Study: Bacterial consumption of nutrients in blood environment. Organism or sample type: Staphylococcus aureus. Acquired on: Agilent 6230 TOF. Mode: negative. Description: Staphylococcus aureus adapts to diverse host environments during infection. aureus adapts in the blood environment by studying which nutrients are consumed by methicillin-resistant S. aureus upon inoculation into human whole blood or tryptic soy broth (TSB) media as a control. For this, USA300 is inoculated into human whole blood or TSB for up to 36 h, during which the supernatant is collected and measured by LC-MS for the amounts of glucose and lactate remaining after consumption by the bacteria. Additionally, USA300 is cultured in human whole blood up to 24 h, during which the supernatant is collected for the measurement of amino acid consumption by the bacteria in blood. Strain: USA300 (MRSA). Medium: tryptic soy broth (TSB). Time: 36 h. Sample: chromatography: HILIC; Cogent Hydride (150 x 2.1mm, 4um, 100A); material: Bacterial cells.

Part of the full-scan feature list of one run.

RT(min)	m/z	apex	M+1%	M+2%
0.77	515.069	6.7e3	-	-
0.77	498.955	6.1e3	-	-
0.79	170.942	4.3e4	-	-
0.79	79.957	2.7e4	-	-
0.79	349.874	1.2e4	-	-
0.79	550.116	1.2e4	-	-
0.79	392.005	1.1e4	-	-
0.79	324.052	1.0e4	-	-
0.79	415.080	9.0e3	-	-
0.79	384.061	8.5e3	-	-
0.79	365.042	7.4e3	-	-
0.79	312.027	6.9e3	-	-
0.79	433.040	6.3e3	-	-
0.79	627.107	5.8e3	-	-
0.81	637.148	3.0e4	35	22
0.81	290.069	2.7e4	-	-
0.81	286.005	2.1e4	-	-
0.81	300.013	1.6e4	-	-
0.81	219.991	1.5e4	-	-
0.81	154.973	9.8e3	-	-
0.82	153.018	3.1e4	-	-
0.82	200.953	2.9e4	-	-
0.82	424.085	1.9e4	-	-
0.82	268.751	1.8e4	-	-
0.82	357.008	1.1e4	-	-
0.82	421.932	8.1e3	-	-
0.82	1037.997	7.7e3	-	-
0.82	409.978	5.9e3	-	-
0.82	797.248	5.7e3	-	-
0.82	443.901	5.7e3	-	-
0.84	220.766	5.2e4	-	-
0.84	241.758	3.8e4	-	-
0.84	480.959	3.2e4	-	-
0.84	243.757	3.2e4	-	-
0.84	229.962	3.0e4	-	-
0.84	232.975	2.9e4	-	-
0.84	239.759	2.1e4	-	-
0.84	387.021	1.5e4	-	-
0.84	255.995	1.5e4	-	-
0.84	141.919	1.4e4	-	-
0.84	245.758	1.1e4	-	-
0.84	410.068	9.8e3	-	-
0.84	359.018	9.3e3	-	-
0.84	329.989	9.1e3	-	-
0.84	143.912	8.6e3	-	-
0.84	285.706	8.3e3	-	-
0.84	314.996	7.6e3	-	-
0.84	287.704	7.1e3	-	-
0.84	284.990	6.9e3	-	-
0.84	447.732	6.7e3	-	-
0.84	255.735	6.7e3	-	-
0.84	665.143	6.5e3	-	-
0.84	373.033	6.4e3	-	-
0.84	261.728	6.2e3	-	-
0.84	445.895	6.1e3	-	-
0.84	200.813	6.0e3	-	-
0.86	999.921	3.3e4	23	106
0.86	287.985	3.0e4	-	-
0.86	194.996	2.7e4	-	-
0.86	525.132	1.7e4	36	-
0.86	303.884	1.6e4	-	-
0.86	329.013	1.4e4	-	-
0.86	344.012	1.4e4	35	28
0.86	1099.837	1.0e4	38	81
0.86	360.007	9.7e3	-	-
0.86	191.000	7.9e3	-	-
0.86	498.096	7.3e3	-	-
0.86	216.790	7.1e3	-	-
0.86	225.004	7.0e3	-	-
0.87	311.000	4.9e4	-	-
0.87	180.981	2.4e4	-	-
0.87	226.760	2.2e4	-	-
0.87	398.034	1.6e4	-	-
0.87	317.995	1.6e4	-	-
0.87	210.992	1.1e4	-	-
0.87	264.939	1.1e4	-	-
0.87	248.030	8.5e3	-	-
0.87	222.989	8.2e3	-	-
0.87	192.911	8.1e3	-	-
0.87	213.011	7.9e3	-	-
0.87	313.005	7.9e3	-	-
0.87	164.985	7.3e3	-	-
0.87	278.032	6.7e3	-	-
0.87	333.027	6.2e3	-	-
0.87	322.060	6.0e3	-	-
0.89	332.009	1.9e4	-	-
0.89	264.946	9.7e3	-	-
0.89	224.019	7.7e3	-	-
0.91	445.733	7.2e3	-	-
0.92	300.969	1.6e4	-	-
0.92	259.730	1.5e4	-	-
0.92	381.012	1.1e4	-	-
0.92	218.788	9.0e3	-	-
0.92	467.990	6.9e3	-	-
0.92	202.966	6.0e3	-	-
0.94	272.933	5.3e4	-	-
0.94	308.910	2.2e4	-	-
0.94	303.680	2.2e4	-	-
0.94	213.783	1.8e4	-	-
0.94	301.682	1.7e4	-	-
0.94	257.732	1.6e4	-	-
0.94	310.906	1.3e4	-	-
0.94	305.678	1.2e4	-	-
0.94	299.685	6.1e3	-	-
0.97	215.780	1.4e4	-	-
0.97	291.909	6.2e3	-	-
0.99	402.994	1.8e4	-	-
0.99	309.987	1.7e4	-	-
0.99	598.995	6.8e3	-	-
0.99	671.265	5.9e3	-	-
1.01	565.005	1.7e4	-	-
1.01	423.325	1.5e4	-	-
1.01	390.990	1.2e4	-	-
1.01	218.964	7.5e3	-	-
1.01	171.011	6.6e3	-	-
1.01	761.006	5.7e3	-	-
1.02	209.807	4.3e4	14	68
1.02	409.021	3.8e4	-	-
1.02	207.810	3.4e4	-	-
1.02	230.967	2.6e4	-	-
1.02	412.003	2.4e4	-	-
1.02	175.838	1.8e4	-	-
1.02	171.171	1.0e4	-	-
1.02	388.153	1.0e4	-	-
1.02	412.992	8.7e3	-	-
1.02	433.089	7.6e3	-	-
1.02	71.014	7.4e3	-	-
1.02	295.049	5.9e3	-	-
1.04	354.182	2.1e4	-	-
1.04	173.840	2.1e4	-	-
1.04	210.075	1.7e4	-	-
1.04	201.804	1.7e4	-	-
1.04	181.008	1.5e4	-	-
1.04	240.995	1.2e4	-	-
1.04	170.847	8.5e3	-	-
1.06	326.153	3.1e4	-	-
1.06	410.220	2.9e4	-	-
1.06	169.833	2.6e4	-	-
1.06	92.927	2.5e4	-	-
1.06	293.173	2.4e4	-	-
1.06	242.138	2.1e4	-	-
1.06	216.074	1.9e4	-	-
1.06	94.924	1.5e4	-	-
1.06	171.831	1.4e4	-	-
1.06	345.146	1.3e4	-	-
1.07	167.835	1.6e4	-	-
1.07	177.020	8.6e3	-	-
1.07	215.037	7.2e3	-	-
1.09	298.120	4.6e4	-	-
1.09	93.033	2.3e4	-	-
1.09	163.038	1.2e4	-	-
1.09	265.131	1.1e4	-	-
1.11	314.114	5.1e4	-	-
1.11	188.034	4.9e4	-	-
1.11	151.038	4.7e4	-	-
1.11	335.135	3.7e4	-	-
1.11	607.131	3.0e4	-	-
1.11	405.164	1.4e4	-	-
1.12	189.073	4.5e4	-	-
1.12	157.046	4.2e4	-	-
1.12	288.105	4.1e4	-	-
1.12	218.047	3.0e4	-	-
1.12	186.074	2.9e4	-	-
1.12	424.137	8.9e3	-	-
1.14	157.011	3.8e4	-	-
1.14	328.063	3.7e4	-	-
1.14	464.163	2.2e4	-	-
1.14	223.012	2.2e4	-	-
1.14	195.000	1.6e4	-	-
1.14	365.204	1.5e4	-	-
1.14	423.142	1.0e4	-	-
1.14	490.179	8.1e3	-	-
1.16	362.024	5.1e4	-	-
1.16	387.141	5.0e4	-	-
1.16	456.180	3.6e4	-	-
1.16	348.095	2.5e4	-	-
1.16	525.149	1.5e4	-	-
1.16	552.196	1.4e4	-	-
1.16	285.055	1.3e4	-	-
1.16	186.032	1.2e4	-	-
1.16	520.178	9.6e3	-	-
1.16	468.170	9.5e3	-	-
1.16	339.192	6.9e3	-	-
1.17	180.981	4.7e4	-	-
1.17	419.135	4.3e4	-	-
1.17	105.016	4.2e4	-	-
1.17	617.229	3.6e4	43	-
1.17	431.087	3.4e4	-	-
1.17	1024.006	3.3e4	-	-
1.17	210.994	3.0e4	-	-
1.17	182.998	2.9e4	-	-
1.17	333.122	2.4e4	-	-
1.17	213.009	2.3e4	-	-
1.17	354.116	2.0e4	-	-
1.17	197.013	2.0e4	-	-
1.17	311.078	1.9e4	-	-
1.17	142.991	1.9e4	-	-
1.17	301.110	1.8e4	-	-
1.17	483.148	1.7e4	-	-
1.17	140.931	1.5e4	-	-
